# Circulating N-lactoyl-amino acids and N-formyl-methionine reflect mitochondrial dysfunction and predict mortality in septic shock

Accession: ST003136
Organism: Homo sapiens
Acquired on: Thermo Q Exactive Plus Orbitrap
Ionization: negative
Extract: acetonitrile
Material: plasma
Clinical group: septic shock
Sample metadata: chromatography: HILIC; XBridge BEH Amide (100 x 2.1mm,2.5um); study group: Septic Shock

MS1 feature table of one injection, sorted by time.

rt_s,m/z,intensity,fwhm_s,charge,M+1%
150,181.009,1.0e5,8,-,-
150,176.035,6.5e4,31,-,-
150,249.063,6.1e4,10,-,-
152,172.958,1.1e6,7,-,-
152,83.025,1.0e6,26,-,-
152,175.098,9.6e5,8,1,7
152,155.002,9.0e5,50,-,-
152,287.612,8.7e5,7,2,30
152,157.087,7.9e5,18,1,12
152,119.017,6.8e5,12,-,-
152,129.056,6.0e5,17,-,-
152,469.226,5.6e5,8,1,28
152,145.051,5.4e5,10,-,-
152,113.024,5.4e5,53,-,-
152,165.042,4.1e5,8,-,-
152,143.083,4.1e5,7,-,-
152,476.278,4.0e5,17,1,28
152,224.056,3.3e5,7,-,-
152,192.067,3.1e5,12,-,-
152,76.970,3.1e5,11,-,-
152,114.936,3.0e5,39,-,-
152,145.087,2.4e5,24,-,-
152,254.623,2.3e5,7,2,42
152,295.028,2.2e5,12,-,-
152,151.007,1.7e5,14,-,-
152,196.994,1.6e5,8,-,-
152,108.022,1.4e5,15,-,-
152,125.072,1.4e5,8,-,-
152,139.007,1.3e5,13,-,-
152,95.980,1.3e5,11,-,-
152,106.059,1.3e5,11,-,-
152,341.170,1.2e5,8,-,-
152,117.056,1.2e5,7,-,-
152,159.066,1.2e5,15,-,-
152,173.957,1.1e5,6,-,-
152,427.180,1.1e5,12,-,-
152,256.628,8.8e4,8,-,-
152,232.979,7.4e4,5,-,-
152,187.098,7.3e4,14,-,-
152,401.245,6.5e4,5,-,-
152,307.191,5.9e4,5,-,-
152,165.019,5.8e4,26,-,-
152,386.193,5.1e4,8,-,-
153,236.093,9.4e5,8,1,15
153,182.028,5.9e5,12,-,-
153,285.207,5.6e5,14,-,-
153,103.015,5.3e5,8,-,-
153,311.071,4.9e5,12,-,-
153,209.046,4.4e5,10,-,-
153,170.082,3.4e5,12,-,-
153,512.268,3.3e5,10,1,33
153,283.191,3.2e5,11,-,-
153,349.168,3.1e5,7,2,36
153,175.985,2.9e5,8,-,-
153,117.929,2.4e5,14,-,-
153,172.098,2.3e5,13,-,-
153,138.986,2.2e5,13,-,-
153,88.004,2.1e5,11,-,-
153,657.331,2.0e5,11,1,39
153,621.243,1.9e5,11,1,38
153,293.176,1.9e5,12,-,-
153,199.098,1.8e5,13,-,-
153,349.078,1.7e5,8,-,-
153,185.118,1.6e5,11,-,-
153,305.161,1.6e5,13,-,-
153,181.087,1.6e5,10,-,-
153,162.023,1.6e5,13,-,-
153,319.140,1.6e5,8,-,-
153,452.278,1.5e5,19,-,-
153,446.291,1.3e5,11,-,-
153,179.035,1.3e5,12,-,-
153,208.061,1.3e5,13,-,-
153,157.050,1.3e5,14,-,-
153,227.129,1.2e5,10,-,-
153,201.113,1.1e5,10,-,-
153,467.195,1.1e5,10,-,-
153,174.043,1.0e5,25,-,-
153,169.087,1.0e5,17,-,-
153,317.114,1.0e5,10,-,-
153,197.082,9.9e4,10,-,-
153,194.028,9.8e4,13,-,-
153,96.978,9.4e4,6,-,-
153,230.013,9.2e4,14,-,-
153,343.140,9.0e4,14,-,-
153,123.045,8.3e4,24,-,-
153,265.145,8.1e4,12,-,-
153,307.068,8.0e4,8,-,-
153,213.113,7.7e4,7,-,-
153,347.186,7.4e4,12,-,-
153,167.108,7.1e4,16,-,-
153,156.001,6.7e4,24,-,-
153,656.272,6.2e4,10,-,-
153,153.056,5.9e4,8,-,-
154,327.096,1.1e6,11,1,19
154,448.307,1.0e6,13,1,28
154,469.172,6.3e5,11,1,30
154,493.281,5.7e5,14,1,26
154,213.086,5.4e5,8,2,20
154,283.264,5.3e5,10,1,19
154,514.284,5.2e5,11,1,32
154,202.109,4.2e5,12,-,-
154,263.078,4.0e5,9,2,21
154,295.112,3.6e5,11,2,35
154,166.051,3.4e5,13,-,-
154,183.103,3.3e5,11,-,-
154,315.042,2.7e5,17,-,-
154,118.051,2.3e5,8,-,-
154,336.160,2.2e5,11,-,-
154,189.113,2.2e5,12,-,-
154,122.976,1.8e5,37,-,-
154,181.051,1.6e5,13,-,-
154,343.070,1.6e5,9,-,-
154,275.104,1.5e5,12,-,-
154,208.007,1.5e5,12,-,-
154,558.100,1.3e5,22,-,-
154,195.114,1.3e5,7,-,-
154,343.149,1.1e5,8,-,-
154,203.129,1.1e5,14,-,-
154,411.670,1.0e5,8,-,-
154,125.900,1.0e5,6,-,-
154,247.543,1.0e5,6,-,-
154,155.071,1.0e5,22,-,-
154,185.082,9.7e4,13,-,-
154,310.081,9.0e4,8,-,-
154,397.187,7.8e4,11,-,-
154,199.007,7.6e4,15,-,-
154,625.359,7.6e4,10,-,-
154,431.095,7.5e4,9,-,-
154,127.051,7.1e4,31,-,-
154,222.023,7.0e4,12,-,-
154,507.223,6.7e4,17,-,-
154,365.124,6.5e4,10,-,-
154,226.054,5.7e4,12,-,-
154,431.192,5.6e4,7,-,-
155,232.028,8.6e5,12,1,15
155,341.081,8.4e5,8,1,17
155,103.004,5.4e5,30,-,-
155,383.127,3.5e5,7,-,-
155,296.617,3.1e5,10,-,-
155,112.004,2.8e5,9,-,-
155,471.242,2.6e5,11,1,31
155,143.035,2.3e5,15,-,-
155,173.082,2.1e5,14,-,-
155,325.050,1.8e5,19,-,-
155,72.993,1.8e5,18,-,-
155,214.094,1.7e5,9,-,-
155,74.025,1.7e5,15,-,-
155,158.950,1.7e5,9,-,-
155,331.176,1.4e5,13,-,-
155,97.030,1.3e5,14,-,-
155,283.166,1.1e5,7,-,-
155,115.944,1.0e5,13,-,-
155,143.071,1.0e5,15,-,-
155,273.081,1.0e5,17,-,-
155,317.124,9.8e4,13,-,-
155,413.182,9.6e4,8,-,-
155,214.145,8.7e4,8,-,-
155,102.020,8.3e4,12,-,-
155,135.945,8.0e4,8,-,-
155,179.071,7.9e4,7,-,-
155,195.066,7.5e4,8,-,-
155,229.145,7.4e4,13,-,-
155,253.217,7.2e4,30,-,-
155,136.040,6.1e4,10,-,-
155,158.939,5.7e4,19,-,-
155,138.020,5.7e4,50,-,-
156,116.050,7.2e5,12,-,-
156,201.103,6.2e5,12,-,-
156,423.141,4.4e5,11,-,-
156,529.149,4.1e5,20,1,30
156,781.258,2.7e5,18,1,35
156,219.124,2.5e5,12,-,-
156,133.051,2.1e5,14,-,-
156,369.175,2.0e5,23,-,-
156,289.617,1.9e5,9,-,-
156,447.130,1.7e5,9,-,-
156,429.161,1.7e5,12,-,-
156,377.197,1.6e5,13,-,-
156,116.035,1.5e5,13,-,-
156,645.960,1.5e5,11,-,-
156,535.157,1.4e5,8,-,-
156,343.995,1.2e5,12,-,-
156,286.211,1.2e5,13,-,-
156,358.087,1.0e5,9,-,-
156,429.213,1.0e5,15,-,-
156,379.151,9.7e4,8,-,-
156,315.136,9.5e4,7,-,-
156,154.062,8.7e4,20,-,-
156,532.594,8.2e4,9,-,-
156,187.061,7.9e4,12,-,-
156,119.046,7.5e4,9,-,-
156,119.050,6.5e4,8,-,-
156,126.020,4.6e4,23,-,-
158,73.030,7.8e5,60,-,-
158,197.068,5.9e5,13,-,-
158,92.035,3.6e5,29,-,-
158,117.051,3.5e5,5,-,-
158,344.157,2.9e5,13,2,45
158,439.164,2.1e5,13,-,-
158,323.019,1.5e5,13,-,-
